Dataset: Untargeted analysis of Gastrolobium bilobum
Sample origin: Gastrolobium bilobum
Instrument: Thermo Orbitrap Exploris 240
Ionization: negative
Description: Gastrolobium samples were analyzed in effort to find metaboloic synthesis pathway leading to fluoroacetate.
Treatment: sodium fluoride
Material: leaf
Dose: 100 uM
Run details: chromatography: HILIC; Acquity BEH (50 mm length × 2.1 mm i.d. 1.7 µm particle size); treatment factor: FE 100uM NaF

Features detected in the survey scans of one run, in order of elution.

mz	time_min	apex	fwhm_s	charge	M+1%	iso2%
336.0856	0.62	6.3e4	3	-	-	-
224.0413	0.62	5.7e4	1	-	-	-
507.1145	0.62	5.5e4	4	-	-	-
113.9889	0.62	7.1e4	5	-	-	-
440.1314	0.62	5.6e4	3	-	-	-
227.0598	0.62	5.4e4	3	-	-	-
93.0079	0.62	4.0e5	4	-	-	-
188.9418	0.62	8.4e4	7	-	-	-
300.1089	0.63	2.7e5	2	-	-	-
294.0765	0.63	1.1e5	4	-	-	-
363.1050	0.63	1.0e5	2	-	-	-
249.9423	0.63	6.3e4	7	-	-	-
346.1145	0.63	1.3e5	3	-	-	-
188.9332	0.63	8.7e4	20	-	-	-
232.0843	0.63	5.6e4	4	-	-	-
499.1799	0.63	1.5e5	4	1	31	-
170.0459	0.63	7.5e4	2	-	-	-
422.1670	0.64	6.4e4	4	-	-	-
231.0809	0.64	5.0e5	4	-	-	-
215.0562	0.65	2.0e5	3	1	12	-
242.0470	0.65	6.6e4	3	-	-	-
299.9192	0.65	1.0e5	22	-	-	-
173.9262	0.65	3.4e5	28	-	-	-
339.8384	0.65	7.1e4	13	-	-	-
222.0256	0.66	1.6e5	2	-	-	-
273.0229	0.66	1.2e5	2	-	-	-
68.0016	0.66	1.1e5	4	-	-	-
97.0295	0.66	8.8e4	2	-	-	-
479.1095	0.66	6.5e4	5	-	-	-
236.9529	0.67	5.6e4	3	-	-	-
240.0361	0.67	5.2e5	4	-	-	-
159.0299	0.67	4.6e5	3	1	7	-
541.1029	0.67	7.4e4	4	-	-	-
177.9031	0.67	6.1e4	8	-	-	-
93.0079	0.67	4.1e5	4	-	-	-
337.0778	0.67	5.2e4	2	-	-	-
177.0404	0.68	1.9e5	4	-	-	-
115.9207	0.68	8.4e4	10	-	-	-
215.0142	0.68	6.9e4	4	-	-	-
405.1305	0.68	6.1e4	4	-	-	-
341.0302	0.68	5.9e4	4	-	-	-
332.0602	0.68	5.4e4	5	-	-	-
291.0334	0.68	2.7e5	4	1	14	-
540.0996	0.68	2.7e5	5	-	-	-
295.1147	0.68	1.2e5	2	-	-	-
213.0171	0.69	2.1e5	4	-	-	-
129.9364	0.69	1.8e5	25	-	-	-
223.0460	0.69	1.5e5	4	-	-	-
232.1190	0.69	1.2e5	2	-	-	-
194.9058	0.69	9.8e4	17	-	-	-
314.0131	0.69	1.2e5	11	-	-	-
197.9632	0.69	1.4e5	11	-	-	-
223.0571	0.70	1.9e5	2	1	12	-
464.1775	0.70	5.4e4	5	-	-	-
206.0670	0.70	2.5e5	3	1	13	-
281.0626	0.70	1.6e5	5	-	-	-
254.0437	0.70	5.2e4	4	-	-	-
301.1294	0.70	5.2e4	4	-	-	-
193.9943	0.70	5.2e4	5	-	-	-
184.9854	0.71	7.7e4	6	-	-	-
164.8361	0.71	8.2e4	16	-	-	-
196.0382	0.71	5.4e4	3	-	-	-
448.1098	0.71	1.6e5	3	1	24	-
385.1141	0.71	1.6e5	4	-	-	-
323.1349	0.71	7.8e4	4	-	-	-
364.1250	0.71	5.7e4	4	-	-	-
390.8704	0.72	9.3e4	17	-	-	-
212.0048	0.72	1.8e5	6	-	-	-
102.9568	0.72	6.0e4	9	-	-	-
118.9242	0.72	5.6e4	15	-	-	-
175.0612	0.73	5.1e5	6	-	-	-
470.1780	0.73	6.7e4	3	-	-	-
263.0022	0.73	1.6e5	5	-	-	-
160.8420	0.74	2.0e5	18	-	-	-
250.0568	0.74	6.7e4	2	-	-	-
296.0625	0.74	5.9e4	7	-	-	-
286.9863	0.74	9.2e4	2	-	-	-
229.9011	0.74	6.7e4	14	-	-	-
418.0992	0.74	2.0e5	4	1	19	-
180.8997	0.74	1.2e5	17	-	-	-
423.1609	0.74	1.0e5	3	1	22	-
124.9840	0.74	9.5e4	5	-	-	-
244.0046	0.74	5.4e4	3	-	-	-
213.8795	0.74	8.9e4	13	-	-	-
389.1349	0.74	7.1e4	3	-	-	-
161.0819	0.75	5.0e5	5	-	-	-
128.9596	0.75	2.0e5	25	-	-	-
253.0677	0.75	9.1e4	4	-	-	-
209.0431	0.75	8.3e4	2	-	-	-
252.0474	0.75	6.0e4	10	-	-	-
267.1086	0.75	5.2e4	4	-	-	-
355.1037	0.76	1.8e5	4	-	-	-
235.0208	0.76	1.1e5	23	-	-	-
181.0718	0.76	8.2e4	3	-	-	-
512.2040	0.76	7.0e4	4	-	-	-
380.1200	0.76	5.8e4	3	-	-	-
173.0455	0.77	1.2e5	3	-	-	-
258.9159	0.77	1.5e5	18	-	-	-
329.1905	0.77	1.5e5	4	-	-	-
286.0181	0.77	7.3e4	9	-	-	-
119.9470	0.77	6.8e4	18	-	-	-
275.0708	0.77	9.8e4	3	-	-	-
394.0992	0.77	5.5e4	4	-	-	-
300.1089	0.78	1.8e5	3	1	15	-
131.0350	0.78	6.5e5	1	1	6	-
346.1144	0.78	1.0e5	3	-	-	-
377.1092	0.78	5.7e4	4	-	-	-
230.9600	0.79	7.8e4	2	-	-	-
327.0873	0.79	9.5e4	7	-	-	-
296.1364	0.79	5.4e4	4	-	-	-
134.8946	0.79	1.5e5	18	-	-	-
323.0620	0.79	7.7e4	2	-	-	-
348.0338	0.79	7.5e4	6	-	-	-
387.1299	0.79	6.4e4	3	-	-	-
326.9034	0.80	6.6e4	17	-	-	-
57.9757	0.80	6.7e4	13	-	-	-
80.0016	0.80	5.2e4	1	-	-	-
115.0401	0.80	6.1e4	3	-	-	-
88.0040	0.80	6.1e4	3	-	-	-
231.9455	0.80	2.0e5	9	-	-	-
234.9728	0.80	8.4e4	7	-	-	-
498.0242	0.80	7.4e4	7	-	-	-
310.1157	0.80	6.1e4	4	-	-	-
357.0981	0.81	2.3e5	4	1	21	-
180.9731	0.81	5.5e4	11	-	-	-
364.0887	0.82	3.9e5	4	-	-	-
198.0400	0.82	1.4e5	8	-	-	-
365.0919	0.82	5.5e4	4	-	-	-
227.0563	0.83	4.8e5	1	-	-	-
337.0695	0.83	1.3e5	3	-	-	-
348.1021	0.83	9.3e4	4	-	-	-
235.9973	0.83	7.2e4	16	-	-	-
208.0019	0.84	6.1e4	3	-	-	-
452.2140	0.85	7.4e4	3	-	-	-
233.9431	0.85	1.3e5	9	-	-	-
308.9838	0.85	5.7e4	3	-	-	-
136.8917	0.85	6.8e4	9	-	-	-
100.0040	0.86	3.0e5	1	-	-	-
262.9753	0.86	1.5e5	8	-	-	-
189.0041	0.86	8.0e4	6	-	-	-
126.9051	0.86	6.0e4	5	-	-	-
320.9808	0.86	8.0e4	7	-	-	-
294.0759	0.86	6.3e4	4	-	-	-
232.0810	0.87	5.5e4	5	-	-	-
135.0444	0.87	1.6e5	7	-	-	-
279.9778	0.87	7.7e4	6	-	-	-
407.1350	0.87	5.7e4	7	-	-	-
135.0506	0.87	4.8e5	7	-	-	-
180.0527	0.87	2.4e5	7	-	-	-
345.1193	0.87	1.5e5	4	-	-	-
362.1095	0.87	5.7e4	4	-	-	-
100.0040	0.88	6.0e5	1	-	-	-
235.0584	0.88	3.1e5	3	-	-	-
318.9395	0.88	8.6e4	6	-	-	-
231.9779	0.88	5.2e4	7	-	-	-
249.0369	0.88	5.8e4	2	-	-	-
100.0040	0.89	6.5e5	1	-	-	-
187.0613	0.89	7.9e4	3	-	-	-
131.0350	0.89	9.0e4	2	-	-	-
87.0088	0.89	5.2e4	4	-	-	-
99.0087	0.89	5.8e5	4	-	-	-
257.0279	0.89	8.2e4	2	-	-	-
381.0676	0.90	2.6e5	3	1	17	-
157.0142	0.90	3.9e5	3	-	-	-
274.0190	0.90	9.4e4	2	-	-	-
231.0775	0.90	2.7e5	12	-	-	-
215.0143	0.90	1.1e5	2	-	-	-
288.9655	0.90	7.2e4	2	-	-	-
159.0299	0.90	5.6e4	5	-	-	-
299.0774	0.91	8.4e4	2	-	-	-
127.9244	0.91	7.6e4	5	-	-	-
377.1089	0.91	5.9e4	3	-	-	-
72.9931	0.91	2.6e5	5	-	-	-
291.0335	0.91	1.5e5	3	-	-	-
227.0545	0.91	6.3e4	4	-	-	-
100.0040	0.91	6.5e5	2	1	6	-
240.0361	0.91	5.7e5	3	1	7	-
177.0405	0.92	4.3e5	3	-	-	-
386.2120	0.92	1.0e5	5	-	-	-
137.0356	0.92	9.5e4	3	-	-	-
434.2113	0.92	8.0e4	3	-	-	-
150.0561	0.92	1.8e5	5	-	-	-
349.0777	0.92	1.5e5	4	-	-	-
213.0171	0.92	3.1e5	3	-	-	-
223.0460	0.92	2.8e5	3	-	-	-
336.9990	0.92	7.8e4	4	-	-	-
451.2015	0.92	6.3e4	3	-	-	-
364.0887	0.92	3.5e5	3	-	-	-
157.0506	0.92	1.0e5	4	-	-	-
165.0226	0.92	6.4e4	3	-	-	-
275.0708	0.93	6.8e4	3	-	-	-
288.0056	0.93	5.4e4	6	-	-	-
466.1931	0.93	7.3e4	2	-	-	-
436.2270	0.93	5.7e4	4	-	-	-
450.1979	0.93	2.7e5	3	-	-	-
452.2139	0.93	1.1e5	3	-	-	-
449.2033	0.93	7.3e4	3	-	-	-
315.8845	0.93	7.2e4	1	-	-	-
365.0918	0.93	5.4e4	2	-	-	-
172.0252	0.94	1.4e5	23	-	-	-
